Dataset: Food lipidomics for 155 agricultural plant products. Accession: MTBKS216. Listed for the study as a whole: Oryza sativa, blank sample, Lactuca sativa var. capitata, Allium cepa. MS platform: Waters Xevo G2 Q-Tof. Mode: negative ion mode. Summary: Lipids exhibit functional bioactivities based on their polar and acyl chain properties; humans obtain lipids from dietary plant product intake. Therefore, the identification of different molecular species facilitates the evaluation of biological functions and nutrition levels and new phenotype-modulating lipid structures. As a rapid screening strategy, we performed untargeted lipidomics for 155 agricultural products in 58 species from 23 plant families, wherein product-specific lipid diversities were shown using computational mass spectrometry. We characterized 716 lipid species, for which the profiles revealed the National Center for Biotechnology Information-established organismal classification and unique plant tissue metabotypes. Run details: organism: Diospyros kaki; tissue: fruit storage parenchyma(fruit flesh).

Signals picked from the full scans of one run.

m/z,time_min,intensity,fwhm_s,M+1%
303.940,0.95,1.7e2,3,-
134.867,0.96,3.3e2,2,-
144.921,0.96,2.6e2,2,-
178.978,0.96,2.1e2,2,-
143.869,0.97,2.1e2,2,-
132.869,0.98,2.5e2,2,-
263.886,0.99,2.7e2,3,-
106.041,0.99,1.6e2,2,-
243.904,0.99,1.2e2,2,-
127.871,0.99,3.1e2,2,-
107.025,0.99,1.6e2,5,-
142.883,0.99,1.4e2,3,-
195.812,1.00,4.6e2,4,-
303.940,1.00,3.1e2,2,-
223.841,1.00,1.7e2,3,-
134.863,1.00,1.3e2,2,-
160.843,1.00,2.7e2,4,-
146.940,1.00,2.3e2,2,-
189.858,1.00,1.1e2,2,-
125.876,1.00,9.8e1,3,-
133.013,1.01,4.4e2,2,-
322.718,1.01,3.3e2,3,-
162.839,1.01,2.5e2,2,-
119.027,1.01,1.5e2,4,-
299.200,1.02,2.5e2,2,-
144.882,1.02,2.4e2,4,-
169.880,1.02,1.5e2,4,-
255.820,1.02,3.6e2,1,-
144.923,1.02,1.2e2,4,-
160.847,1.04,2.5e2,2,-
130.043,1.04,1.3e2,2,-
341.054,1.04,9.9e1,2,-
178.983,1.04,3.1e2,3,-
187.858,1.05,1.0e2,1,-
297.876,1.06,2.5e2,3,-
109.040,1.06,3.2e2,3,-
341.050,1.07,2.2e2,2,-
187.870,1.07,1.4e2,3,-
322.713,1.07,4.2e2,3,-
243.899,1.07,2.0e2,2,-
263.890,1.08,1.9e2,5,-
130.041,1.08,1.4e2,2,-
187.862,1.08,1.2e2,2,-
255.823,1.09,4.0e2,3,-
142.883,1.09,2.2e2,4,-
106.040,1.09,1.4e2,4,-
162.843,1.09,1.3e2,3,-
339.916,1.09,9.5e1,2,-
136.050,1.09,3.9e2,2,-
133.015,1.09,1.9e2,5,-
199.805,1.10,1.9e2,4,-
324.718,1.10,2.5e2,5,-
137.011,1.10,1.2e2,3,-
189.860,1.10,1.2e2,3,-
107.028,1.11,1.2e2,4,-
144.923,1.11,2.6e2,3,-
322.717,1.12,3.0e2,2,-
137.006,1.12,1.8e2,4,-
199.850,1.12,1.2e2,2,-
199.799,1.12,1.7e2,2,-
101.937,1.12,9.8e1,2,-
142.044,1.12,9.4e1,4,-
210.947,1.13,4.3e2,2,-
261.891,1.13,3.0e2,2,-
261.895,1.13,3.1e2,4,-
303.943,1.14,3.0e2,1,-
107.024,1.14,1.6e2,3,-
141.869,1.14,1.0e2,5,-
158.978,1.14,3.7e2,1,-
134.038,1.15,1.7e2,2,-
142.885,1.15,1.5e2,3,-
132.871,1.16,1.3e2,2,-
341.052,1.17,1.6e2,2,-
142.877,1.17,9.8e1,3,-
162.844,1.18,3.4e2,2,-
109.038,1.18,4.1e2,2,-
134.867,1.18,1.5e2,2,-
265.888,1.18,1.0e2,2,-
133.014,1.19,3.0e2,2,-
199.807,1.20,2.5e2,3,-
189.864,1.20,2.0e2,2,-
144.927,1.20,1.7e2,2,-
158.974,1.20,1.5e2,3,-
164.836,1.20,1.4e2,1,-
257.822,1.20,3.6e2,3,-
257.816,1.20,3.2e2,3,-
322.712,1.21,3.5e2,2,-
187.862,1.21,1.8e2,2,-
130.039,1.21,1.4e2,4,-
160.844,1.22,2.6e2,5,-
320.710,1.22,3.1e2,3,-
182.839,1.22,1.5e2,2,-
116.028,1.22,1.3e2,2,-
134.867,1.23,2.1e2,2,-
243.906,1.23,3.8e2,1,-
121.042,1.23,2.5e2,5,-
261.892,1.24,3.0e2,3,-
255.823,1.25,2.7e2,3,-
206.974,1.25,2.1e2,2,-
311.176,1.25,1.3e2,2,-
259.818,1.25,1.3e2,2,-
142.881,1.25,2.0e2,2,-
160.840,1.26,1.1e2,2,-
222.839,1.26,2.2e2,1,-
341.913,1.27,1.4e2,3,-
109.041,1.28,4.7e2,9,-
263.893,1.28,3.0e2,1,-
106.043,1.28,1.3e2,1,-
324.711,1.28,1.2e2,2,-
257.819,1.29,3.4e2,4,-
141.868,1.29,1.5e2,2,-
134.895,1.29,2.3e2,2,-
259.819,1.30,2.0e2,2,-
261.891,1.31,4.6e2,2,-
322.712,1.31,2.9e2,2,-
162.840,1.31,2.3e2,2,-
144.880,1.31,2.2e2,5,-
158.976,1.31,3.4e2,3,-
305.939,1.31,2.0e2,3,-
119.025,1.32,2.5e2,2,-
225.803,1.32,9.8e1,6,-
130.042,1.32,1.4e2,4,-
339.917,1.33,2.0e2,1,-
101.936,1.33,2.0e2,2,-
116.027,1.34,1.8e2,1,-
137.009,1.34,1.2e2,2,-
162.836,1.34,3.4e2,3,-
121.044,1.35,1.5e2,5,-
210.947,1.35,3.0e2,4,-
303.940,1.35,2.9e2,2,-
297.864,1.37,1.7e2,3,-
178.981,1.37,4.1e2,2,-
255.822,1.38,3.7e2,3,-
399.930,1.38,1.5e2,2,-
107.025,1.38,1.3e2,5,-
106.041,1.39,3.5e2,1,-
144.923,1.39,2.5e2,3,-
142.883,1.39,2.3e2,6,-
168.890,1.39,1.9e2,3,-
142.036,1.39,1.0e2,2,-
144.884,1.39,1.9e2,3,-
182.836,1.41,2.8e2,1,-
474.265,1.41,9.5e1,3,-
257.820,1.41,4.3e2,3,-
160.842,1.41,1.9e2,5,-
299.862,1.42,1.9e2,1,-
210.951,1.42,1.6e2,3,-
324.717,1.42,1.6e2,6,-
199.809,1.42,1.8e2,3,-
255.826,1.43,4.5e2,1,-
115.004,1.43,1.5e2,4,-
158.976,1.44,2.8e2,5,-
164.837,1.44,1.6e2,1,-
134.868,1.44,1.8e2,2,-
125.873,1.45,1.5e2,2,-
255.822,1.46,2.6e2,4,-
121.042,1.46,1.8e2,4,-
293.179,1.46,1.7e2,3,-
295.040,1.46,1.4e2,3,-
210.956,1.47,2.4e2,2,-
144.924,1.47,2.2e2,4,-
136.055,1.47,2.0e2,3,-
116.026,1.47,1.0e2,2,-
162.839,1.48,3.0e2,1,-
144.881,1.48,2.9e2,3,-
195.809,1.48,4.2e2,3,-
160.843,1.48,2.0e2,1,-
303.939,1.49,1.9e2,2,-
137.005,1.49,1.8e2,2,-
320.717,1.49,4.7e2,4,-
146.965,1.51,1.1e2,2,-
299.869,1.52,3.5e2,2,-
322.720,1.52,3.2e2,2,-
162.838,1.52,3.9e2,1,-
263.891,1.52,2.6e2,2,-
199.804,1.53,4.3e2,3,-
167.879,1.53,1.8e2,2,-
257.826,1.53,1.7e2,2,-
134.037,1.53,1.5e2,2,-
102.951,1.53,1.1e2,2,-
160.052,1.54,2.0e2,1,-
339.908,1.54,1.3e2,3,-
144.922,1.55,1.8e2,3,-
121.040,1.55,1.2e2,3,-
256.955,1.55,1.1e2,2,-
179.839,1.56,1.0e2,3,-
325.187,1.56,3.4e2,3,-
324.712,1.57,1.5e2,1,-
263.892,1.58,3.4e2,2,-
199.806,1.58,3.0e2,3,-
125.875,1.58,1.2e2,4,-
162.836,1.59,2.7e2,1,-
261.895,1.59,2.5e2,5,-
158.974,1.59,1.6e2,2,-
144.886,1.59,1.4e2,2,-
189.858,1.59,1.2e2,5,-
121.037,1.60,2.5e2,2,-
201.802,1.60,1.0e2,2,-
160.834,1.60,2.3e2,2,-
182.839,1.60,1.4e2,5,-
133.016,1.61,2.0e2,6,-
255.821,1.62,4.2e2,1,-
123.057,1.62,2.6e2,3,-
320.715,1.62,4.3e2,3,-
158.980,1.62,3.2e2,2,-
107.025,1.63,1.6e2,4,-
133.043,1.63,1.1e2,3,-
195.809,1.64,3.4e2,4,-
187.861,1.64,2.9e2,1,-
197.806,1.64,3.4e2,2,-
144.880,1.64,3.0e2,4,-
303.945,1.64,1.9e2,2,-
142.886,1.64,1.5e2,2,-
144.923,1.64,3.5e2,3,-
210.953,1.64,2.3e2,3,-
299.872,1.65,2.6e2,3,-
299.199,1.65,1.7e2,2,-
146.964,1.65,1.2e2,3,-
136.053,1.65,1.3e2,3,-
261.894,1.66,3.4e2,3,-
162.840,1.66,1.8e2,6,-
133.012,1.66,1.3e2,3,-
299.863,1.67,3.8e2,3,-
666.063,1.67,2.6e2,1,-
142.882,1.67,1.5e2,2,-
318.726,1.67,1.3e2,1,-
118.925,1.67,1.1e2,2,-
255.824,1.68,2.7e2,2,-
210.947,1.68,2.4e2,2,-
134.891,1.68,1.2e2,3,-
257.820,1.68,3.8e2,4,-
141.021,1.68,1.6e2,2,-
121.043,1.68,1.5e2,3,-
148.050,1.69,2.8e2,1,-
303.940,1.70,1.5e2,2,-
158.978,1.71,3.0e2,3,-
319.771,1.72,1.0e2,3,-
197.811,1.72,3.9e2,4,-
263.891,1.72,3.1e2,3,-
129.936,1.72,2.2e2,1,-
116.931,1.73,1.9e2,4,-
195.809,1.73,4.3e2,3,-
119.025,1.73,3.4e2,2,-
182.832,1.73,2.8e2,3,-
200.860,1.73,1.5e2,2,-
261.898,1.74,3.7e2,5,-
101.934,1.74,1.4e2,4,-
144.057,1.75,1.5e2,2,-
144.876,1.76,2.6e2,2,-
146.968,1.76,1.3e2,6,-
200.853,1.76,1.8e2,2,-
199.807,1.76,3.9e2,5,-
322.717,1.77,3.4e2,3,-
299.863,1.77,1.2e2,4,-
141.870,1.78,9.4e1,2,-
160.842,1.78,2.6e2,4,-
324.710,1.78,1.9e2,6,-
101.932,1.78,1.2e2,2,-
102.951,1.78,1.5e2,3,-
261.893,1.79,4.3e2,3,-
134.897,1.79,2.2e2,2,-
144.924,1.79,2.0e2,8,-
164.837,1.79,1.1e2,3,-
318.718,1.80,3.1e2,1,-
142.882,1.80,1.8e2,4,-
255.819,1.80,3.6e2,3,-
322.711,1.80,2.6e2,4,-
134.038,1.80,2.5e2,3,-
162.842,1.81,2.1e2,3,-
110.041,1.81,9.8e1,4,-
257.823,1.83,2.7e2,3,-
136.051,1.84,1.3e2,2,-
199.802,1.84,2.1e2,2,-
116.930,1.85,1.2e2,6,-
101.935,1.85,2.6e2,2,-
611.321,1.85,1.0e2,4,-
324.714,1.86,2.1e2,3,-
322.721,1.86,4.1e2,2,-
121.042,1.86,2.1e2,4,-
210.946,1.86,1.4e2,2,-
144.880,1.87,4.6e2,1,-
257.819,1.87,3.5e2,3,-
134.894,1.87,2.4e2,2,-
225.800,1.87,1.3e2,2,-
187.860,1.87,2.0e2,2,-
121.031,1.87,1.6e2,2,-
318.716,1.88,2.1e2,2,-
199.848,1.88,1.5e2,2,-
255.822,1.89,3.6e2,2,-
133.013,1.89,2.0e2,5,-
142.884,1.89,1.4e2,3,-
106.042,1.89,1.3e2,6,-
125.873,1.89,1.2e2,4,-
320.717,1.90,4.4e2,3,-
263.893,1.90,2.1e2,2,-
261.892,1.90,3.3e2,5,-
144.879,1.90,2.4e2,5,-
195.812,1.91,4.0e2,10,-
116.930,1.91,1.2e2,2,-
137.008,1.92,3.6e2,1,-
199.808,1.92,2.1e2,5,-
187.942,1.92,1.0e2,2,-
220.848,1.93,1.5e2,1,-
162.840,1.93,2.2e2,4,-
255.824,1.93,3.7e2,2,-
134.035,1.93,3.1e2,1,-
223.843,1.93,2.8e2,2,-
299.198,1.93,2.7e2,2,-
318.721,1.94,2.0e2,2,-
107.025,1.94,1.7e2,2,-
257.818,1.95,3.9e2,3,-
199.801,1.95,2.0e2,2,-
101.933,1.96,2.0e2,3,-
199.853,1.96,1.2e2,2,-
119.022,1.96,9.5e1,3,-
118.925,1.96,2.4e2,2,-
318.715,1.96,1.9e2,2,-
189.858,1.96,1.1e2,3,-
210.948,1.97,2.4e2,3,-
199.805,1.97,3.3e2,3,-
245.895,1.97,9.8e1,1,-
123.057,1.98,2.6e2,3,-
144.923,1.99,2.7e2,2,-
142.883,1.99,1.9e2,2,-
121.041,1.99,1.3e2,3,-
195.909,1.99,1.1e2,2,-
119.027,2.00,1.8e2,2,-
200.855,2.00,2.3e2,3,-
243.903,2.00,2.3e2,2,-
160.841,2.00,1.8e2,3,-
255.826,2.01,3.2e2,3,-
162.838,2.01,2.2e2,3,-
133.012,2.02,4.6e2,2,-
255.821,2.02,4.4e2,6,-
263.891,2.02,2.2e2,7,-
118.925,2.02,2.0e2,1,-
101.936,2.02,1.6e2,3,-
223.838,2.02,1.4e2,2,-
148.051,2.03,1.7e2,1,-
109.039,2.03,3.5e2,3,-
324.714,2.03,2.6e2,2,-
210.950,2.03,1.7e2,4,-
322.714,2.03,3.8e2,6,-
134.895,2.04,2.0e2,1,-
158.036,2.04,9.4e1,3,-
566.343,2.04,3.0e2,3,-
160.846,2.06,3.2e2,2,-
182.841,2.06,2.6e2,4,-
318.722,2.06,1.8e2,3,-
174.959,2.06,1.8e2,3,-
134.892,2.06,1.8e2,2,-
122.038,2.06,1.0e2,2,-
479.295,2.07,1.7e2,3,-
148.054,2.07,1.4e2,1,-
261.896,2.07,4.8e2,3,-
119.025,2.07,2.2e2,3,-
297.860,2.07,2.1e2,1,-
121.040,2.07,1.8e2,1,-
195.810,2.08,3.9e2,4,-
430.628,2.08,1.1e2,3,-
106.042,2.08,1.4e2,2,-
144.928,2.09,1.9e2,1,-
115.005,2.10,1.0e2,3,-
134.896,2.11,1.6e2,2,-
124.051,2.11,1.5e2,3,-
121.045,2.11,1.5e2,3,-
115.922,2.11,1.3e2,2,-
144.922,2.12,2.8e2,4,-
223.844,2.12,1.7e2,2,-
320.719,2.12,3.9e2,5,-
142.877,2.13,1.0e2,3,-
322.716,2.13,3.9e2,3,-
255.829,2.13,3.6e2,3,-
263.890,2.14,2.9e2,3,-
221.845,2.14,4.6e2,4,-
137.009,2.14,2.9e2,2,-
162.839,2.15,4.3e2,2,-
177.904,2.15,3.1e2,3,-
663.330,2.15,2.9e2,3,-
107.025,2.15,1.6e2,6,-
624.405,2.15,1.1e2,3,-
602.344,2.16,4.5e2,3,-
682.305,2.16,1.6e2,5,-
551.358,2.17,4.6e2,4,-
628.362,2.17,3.0e2,4,-
493.287,2.17,2.8e2,3,-
118.926,2.17,9.8e1,4,-
678.361,2.18,2.0e2,3,-
142.885,2.18,1.7e2,5,-
169.876,2.18,1.7e2,7,-
191.022,2.19,1.2e2,5,-
724.345,2.20,4.1e2,4,-
299.871,2.20,1.6e2,4,-
259.815,2.20,1.3e2,4,-
662.334,2.21,4.1e2,5,-
299.205,2.21,2.7e2,4,-
551.344,2.22,2.3e2,3,-
145.929,2.22,2.3e2,3,-
493.297,2.22,2.0e2,2,-
160.847,2.22,2.2e2,4,-
